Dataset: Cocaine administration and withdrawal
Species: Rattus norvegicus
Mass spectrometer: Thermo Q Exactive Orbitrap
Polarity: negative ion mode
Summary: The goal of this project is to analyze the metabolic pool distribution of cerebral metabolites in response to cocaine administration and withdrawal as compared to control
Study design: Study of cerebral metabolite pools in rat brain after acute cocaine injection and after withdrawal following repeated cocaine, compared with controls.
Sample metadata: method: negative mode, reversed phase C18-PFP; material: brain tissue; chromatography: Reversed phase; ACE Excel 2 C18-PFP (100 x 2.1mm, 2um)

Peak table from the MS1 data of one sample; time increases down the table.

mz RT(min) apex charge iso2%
648.1 0.78 1.4e4 1 -
299.0 0.78 4.4e4 1 6
278.1 0.78 1.3e4 - -
274.2 0.78 8.3e3 - -
757.7 0.78 7.9e3 1 -
160.1 0.78 6.8e3 - -
517.9 0.78 6.6e3 1 -
196.1 0.78 6.2e3 - -
605.1 0.78 5.9e3 - -
239.2 0.79 1.2e4 - -
351.1 0.79 1.0e4 - -
469.2 0.79 7.7e3 1 -
795.1 0.79 6.4e3 1 -
435.0 0.79 5.8e3 - -
296.2 0.79 5.7e3 - -
228.1 0.79 5.7e3 - -
425.0 0.80 3.6e4 - -
601.1 0.80 2.5e4 1 -
335.2 0.80 2.3e4 - -
485.0 0.80 2.1e4 - -
174.1 0.80 1.6e4 - -
194.1 0.80 6.7e3 - -
383.2 0.81 4.2e4 1 6
548.3 0.81 3.1e4 - -
256.2 0.81 3.0e4 - -
424.4 0.81 1.1e4 - -
262.1 0.81 7.6e3 - -
86.1 0.81 6.9e3 - -
846.1 0.81 5.6e3 - -
705.2 0.81 8.9e3 - -
201.1 0.81 7.2e3 - -
564.9 0.81 6.4e3 - -
562.9 0.81 6.2e3 - -
85.0 0.81 6.1e3 - -
760.0 0.81 6.0e3 - -
238.1 0.81 5.5e3 - -
892.9 0.82 2.1e4 1 17
181.1 0.82 1.3e4 - -
321.2 0.82 9.2e3 - -
931.6 0.82 6.0e3 - -
196.2 0.83 1.3e4 - -
292.2 0.83 1.0e4 1 29
325.3 0.83 7.2e3 - -
334.1 0.83 5.7e3 - -
197.0 0.84 3.0e4 1 -
266.0 0.84 2.5e4 - -
236.1 0.84 2.0e4 - -
647.0 0.84 1.2e4 - -
215.1 0.84 7.7e3 - -
125.1 0.84 7.0e3 1 -
206.1 0.84 6.7e3 - -
554.2 0.84 6.0e3 - -
845.2 0.85 6.0e3 1 -
359.1 0.86 2.2e4 - -
763.2 0.86 2.1e4 1 -
710.8 0.86 1.8e4 1 8
605.0 0.86 1.2e4 1 -
839.2 0.86 1.2e4 - -
820.1 0.86 1.0e4 1 24
587.0 0.86 1.0e4 1 -
545.2 0.86 7.7e3 - -
276.1 0.86 7.0e3 - -
208.0 0.87 1.0e4 1 -
382.2 0.87 4.7e4 1 5
235.1 0.87 2.8e4 - -
387.0 0.87 1.9e4 - -
262.1 0.87 1.3e4 - -
455.9 0.87 1.0e4 1 -
533.8 0.88 1.2e4 - -
302.9 0.88 1.1e4 - -
414.1 0.88 7.1e3 - -
228.1 0.88 7.0e3 - -
178.1 0.88 6.5e3 - -
389.1 0.88 6.4e3 - -
567.1 0.89 1.0e4 1 -
318.2 0.89 9.7e3 1 -
237.1 0.89 6.8e3 - -
831.0 0.90 9.3e3 1 -
461.1 0.91 9.2e3 - -
230.2 0.91 5.5e3 - -
605.1 0.91 8.3e3 - -
646.7 0.91 6.4e3 - -
545.3 0.91 5.7e3 - -
333.1 0.92 5.7e3 - -
612.2 0.93 1.6e4 1 -
265.1 0.93 1.5e4 1 -
222.1 0.93 8.7e3 - -
587.0 0.93 7.8e3 1 -
346.2 0.93 6.6e3 1 -
309.2 0.93 5.7e3 - -
393.0 0.94 2.4e4 1 6
867.1 0.94 1.8e4 1 -
201.1 0.95 3.7e4 1 -
949.1 0.95 1.0e4 1 -
263.1 0.95 7.3e3 1 -
166.1 0.95 5.8e3 - -
357.1 0.96 1.8e4 - -
480.0 0.96 1.2e4 1 -
205.0 0.96 8.7e3 - -
123.1 0.96 8.1e3 - -
567.0 0.96 5.6e3 1 12
305.0 0.96 3.8e4 1 -
589.1 0.96 1.6e4 1 -
542.3 0.96 1.4e4 1 17
187.1 0.96 1.1e4 - -
372.1 0.97 2.7e4 1 15
245.2 0.97 1.6e4 - -
193.1 0.98 2.0e4 1 -
872.8 0.98 1.2e4 1 -
243.0 0.99 2.0e4 1 -
413.2 0.99 1.9e4 - -
342.2 0.99 8.1e3 - -
363.0 1.00 3.3e4 1 4
147.0 1.00 1.6e4 - -
767.0 1.00 1.1e4 1 10
111.1 1.00 8.8e3 - -
925.2 1.01 1.9e4 1 -
349.2 1.02 3.8e4 1 -
299.2 1.02 5.7e3 - -
501.1 1.03 9.9e3 1 -
230.1 1.03 7.6e3 - -
197.1 1.03 6.1e3 - -
978.3 1.03 4.4e4 - -
631.0 1.03 2.8e4 1 24
302.9 1.03 2.8e4 1 16
300.0 1.03 8.4e3 1 -
213.2 1.03 5.6e3 - -
397.1 1.04 2.2e4 1 19
121.1 1.04 2.0e4 - -
245.1 1.04 1.1e4 1 -
154.1 1.04 8.7e3 - -
628.0 1.04 8.5e3 1 -
447.1 1.04 8.3e3 1 -
271.0 1.04 8.2e3 - -
729.2 1.04 7.7e3 1 12
253.1 1.05 2.2e4 - -
402.1 1.05 1.0e4 1 -
337.1 1.05 8.4e3 - -
975.9 1.06 1.7e4 1 -
145.0 1.06 1.3e4 - -
217.0 1.06 1.0e4 - -
242.0 1.07 2.2e4 1 -
254.1 1.07 1.9e4 - -
183.0 1.09 2.8e4 - -
165.0 1.09 1.6e4 - -
849.0 1.09 6.7e3 1 -
299.1 1.11 3.1e4 1 -
276.1 1.13 2.0e4 - -
346.1 1.13 1.5e4 1 7
355.1 1.13 1.3e4 1 -
286.0 1.13 1.1e4 1 -
168.1 1.13 7.9e3 - -
322.2 1.13 7.9e3 1 -
632.1 1.13 6.5e3 1 13
577.2 1.14 2.4e4 1 8
552.9 1.14 7.5e3 1 12
542.2 1.14 7.0e3 1 -
233.1 1.15 1.1e4 1 -
494.2 1.18 4.4e4 - -
929.1 1.18 9.7e3 1 -
359.1 1.18 8.9e3 - -
135.0 1.19 3.4e4 1 -
494.8 1.19 1.6e4 - -
180.0 1.19 4.3e4 1 6
216.1 1.19 9.6e3 - -
413.2 1.19 8.7e3 - -
358.1 1.20 2.1e4 - -
167.1 1.20 6.0e3 - -
190.1 1.22 6.3e3 - -
205.0 1.22 7.0e3 - -
191.1 1.24 2.7e4 1 6
446.9 1.24 2.3e4 1 -
236.0 1.24 1.8e4 1 7
234.9 1.24 1.3e4 - -
277.1 1.24 9.9e3 - -
206.1 1.25 3.1e4 1 4
469.1 1.25 7.4e3 1 22
162.1 1.25 6.7e3 - -
466.1 1.26 1.8e4 1 8
461.2 1.27 1.1e4 1 -
210.1 1.27 5.6e3 - -
243.1 1.28 2.7e4 - -
396.3 1.28 6.9e3 - -
230.2 1.28 6.3e3 - -
335.0 1.29 6.5e3 - -
413.2 1.29 5.9e3 - -
598.1 1.30 5.6e3 1 -
575.2 1.31 3.0e4 - -
215.2 1.31 6.7e3 - -
398.2 1.31 2.4e4 1 -
137.1 1.31 5.9e3 - -
273.1 1.32 1.5e4 - -
470.2 1.32 5.8e3 - -
582.3 1.32 5.6e3 1 20
385.2 1.33 3.6e4 1 5
370.2 1.33 1.3e4 1 11
473.1 1.33 5.8e3 - -
656.4 1.34 2.5e4 1 -
515.0 1.34 1.1e4 - -
344.2 1.35 2.9e4 1 6
503.0 1.35 1.4e4 - -
883.8 1.35 9.5e3 - -
579.1 1.35 9.4e3 1 -
760.3 1.35 9.0e3 - -
841.4 1.35 8.7e3 1 -
829.2 1.35 6.1e3 1 -
224.1 1.35 2.3e4 1 -
188.1 1.35 2.1e4 1 -
858.0 1.35 2.0e4 1 -
841.1 1.35 1.4e4 1 -
116.1 1.35 1.1e4 - -
581.3 1.35 9.4e3 - -
957.6 1.35 9.1e3 - -
148.1 1.35 5.8e3 - -
900.8 1.36 4.1e4 1 10
399.1 1.36 8.4e3 1 -
266.1 1.36 7.8e3 - -
274.1 1.37 3.4e4 1 -
401.2 1.37 2.0e4 1 11
661.9 1.37 1.5e4 1 -
358.2 1.37 1.4e4 - -
922.1 1.37 1.0e4 - -
929.8 1.37 8.9e3 - -
437.9 1.38 5.1e4 1 22
194.1 1.38 2.9e4 1 -
511.1 1.38 5.8e3 1 -
289.0 1.39 3.5e4 1 -
155.1 1.39 9.7e3 - -
386.2 1.39 2.5e4 1 6
281.1 1.39 7.3e3 - -
306.1 1.39 5.9e3 - -
374.0 1.40 3.1e4 1 -
179.0 1.40 2.8e4 1 -
423.0 1.40 2.4e4 1 -
329.0 1.40 1.9e4 1 -
370.2 1.40 8.4e3 - -
420.0 1.40 7.4e3 - -
381.2 1.41 2.7e4 1 -
404.2 1.41 1.8e4 1 -
310.1 1.42 3.2e4 1 10
342.0 1.42 5.6e3 - -
146.1 1.42 9.2e3 - -
88.1 1.42 7.9e3 - -
679.1 1.42 6.9e3 - -
459.2 1.42 6.5e3 1 -
680.3 1.42 6.1e3 - -
374.2 1.43 3.6e4 1 13
380.2 1.43 3.4e4 - -
302.1 1.43 9.8e3 - -
678.3 1.43 7.0e3 - -
592.8 1.43 5.6e3 - -
257.1 1.44 3.7e4 1 -
476.1 1.44 2.3e4 1 12
501.3 1.45 2.9e4 1 -
204.0 1.45 2.2e4 - -
290.1 1.45 1.2e4 1 -
422.3 1.45 9.9e3 - -
622.2 1.45 5.9e3 - -
160.1 1.45 5.7e3 - -
317.1 1.45 1.2e4 - -
400.1 1.45 1.0e4 - -
454.2 1.45 9.7e3 1 13
224.1 1.45 9.4e3 - -
543.2 1.45 6.2e3 - -
494.9 1.46 2.2e4 1 16
453.2 1.46 1.5e4 - -
236.1 1.46 1.3e4 1 -
429.2 1.46 1.2e4 1 22
482.0 1.46 8.9e3 - -
272.2 1.46 7.9e3 - -
243.2 1.47 3.0e4 1 -
394.1 1.47 7.2e3 1 -
506.2 1.47 6.9e3 1 -
440.2 1.48 1.7e4 - -
166.1 1.48 6.8e3 - -
324.2 1.49 2.7e4 1 -
221.2 1.49 2.4e4 - -
167.1 1.49 1.8e4 1 -
219.1 1.49 1.7e4 - -
465.2 1.49 1.1e4 1 -
256.2 1.49 8.9e3 - -
289.1 1.49 6.9e3 - -
238.1 1.49 6.7e3 - -
985.1 1.49 5.0e4 - -
350.1 1.49 2.6e4 1 18
301.2 1.49 1.2e4 - -
540.9 1.49 1.0e4 - -
419.2 1.49 8.7e3 - -
647.2 1.49 5.9e3 - -
499.3 1.49 5.9e3 1 -
622.1 1.50 4.3e4 1 12
206.1 1.50 2.8e4 1 -
302.1 1.50 1.2e4 - -
259.2 1.50 1.0e4 - -
274.1 1.51 2.4e4 - -
257.1 1.52 2.3e4 1 -
476.2 1.52 1.7e4 - -
680.1 1.52 1.4e4 - -
228.1 1.52 9.3e3 - -
663.0 1.52 8.1e3 - -
756.0 1.52 7.3e3 - -
305.2 1.52 7.1e3 1 -
503.2 1.52 7.1e3 - -
833.2 1.52 6.9e3 - -
627.2 1.52 6.1e3 - -
882.1 1.52 5.5e3 1 -
811.0 1.52 4.7e4 - -
736.1 1.52 3.6e4 1 10
451.0 1.52 2.0e4 1 -
612.0 1.52 1.3e4 - -
834.3 1.52 6.6e3 - -
629.1 1.52 6.5e3 - -
813.1 1.52 5.7e3 - -
330.1 1.53 3.0e4 1 -
835.1 1.53 2.6e4 1 16
567.2 1.53 2.4e4 - -
444.2 1.53 1.7e4 - -
681.1 1.53 1.6e4 1 17
712.0 1.53 1.2e4 - -
279.1 1.53 7.8e3 - -
614.1 1.53 6.3e3 - -
597.7 1.54 1.1e4 - -
825.0 1.54 8.7e3 1 -
542.3 1.54 8.3e3 - -
251.1 1.54 7.9e3 - -
135.0 1.55 4.1e4 1 -
542.9 1.55 3.6e4 1 -
743.8 1.55 1.1e4 - -
557.2 1.55 6.8e3 1 -
805.9 1.55 6.8e3 - -
859.0 1.55 4.0e4 1 12
698.0 1.55 3.7e4 1 -
420.2 1.55 1.7e4 1 -
719.3 1.55 6.2e3 1 -
567.1 1.56 2.1e4 1 11
229.1 1.56 8.6e3 - -
591.2 1.57 3.8e4 1 6
761.2 1.57 3.5e4 1 -
372.1 1.57 2.6e4 1 -
664.0 1.57 2.5e4 1 -
753.0 1.57 2.1e4 1 14
810.1 1.57 1.2e4 - -
393.1 1.57 1.0e4 - -
713.0 1.57 1.0e4 - -
369.1 1.57 2.8e4 1 -
378.2 1.57 1.5e4 - -
243.1 1.57 6.8e3 - -
235.2 1.57 6.5e3 - -
409.2 1.57 5.7e3 - -
170.0 1.58 2.5e4 - -
259.2 1.58 1.9e4 1 -
896.2 1.58 1.1e4 - -
663.0 1.58 8.1e3 - -
288.1 1.58 7.1e3 1 -
824.9 1.58 6.8e3 - -
946.9 1.58 6.1e3 1 -
694.9 1.59 3.3e4 1 -
849.0 1.59 2.8e4 1 -
768.9 1.59 1.9e4 1 21
316.2 1.59 1.4e4 1 -
330.1 1.59 1.4e4 - -
978.9 1.59 1.3e4 1 -
587.1 1.59 1.3e4 1 24
870.0 1.59 1.3e4 1 21
327.8 1.59 1.1e4 - -
435.1 1.59 6.9e3 - -
453.2 1.59 6.6e3 - -
134.1 1.60 8.8e3 - -
977.1 1.60 6.8e3 - -
481.2 1.60 5.9e3 1 -
383.2 1.61 2.6e4 1 -
251.1 1.61 3.7e4 1 -
393.1 1.61 1.4e4 - -
228.1 1.61 1.2e4 - -
231.1 1.61 8.3e3 - -
341.0 1.61 6.3e3 - -
419.3 1.62 1.5e4 - -
436.2 1.62 1.3e4 - -
245.1 1.62 1.2e4 1 -
325.2 1.62 8.1e3 - -
162.1 1.62 6.3e3 - -
542.3 1.63 2.0e4 1 -
445.2 1.63 9.4e3 - -
590.1 1.63 8.6e3 - -
454.2 1.63 5.9e3 - -
291.2 1.63 5.8e3 - -
344.1 1.64 3.4e4 1 13
619.0 1.64 1.1e4 - -
677.2 1.64 8.4e3 1 -
386.2 1.64 6.5e3 - -
157.1 1.64 3.9e4 1 -
164.1 1.64 2.1e4 - -
192.1 1.64 1.9e4 1 -
316.1 1.64 1.5e4 - -
484.8 1.64 1.4e4 1 -
650.3 1.64 6.5e3 - -
437.2 1.65 2.9e4 1 16
247.1 1.65 9.4e3 - -
544.2 1.65 6.5e3 - -
269.0 1.66 1.3e4 1 -
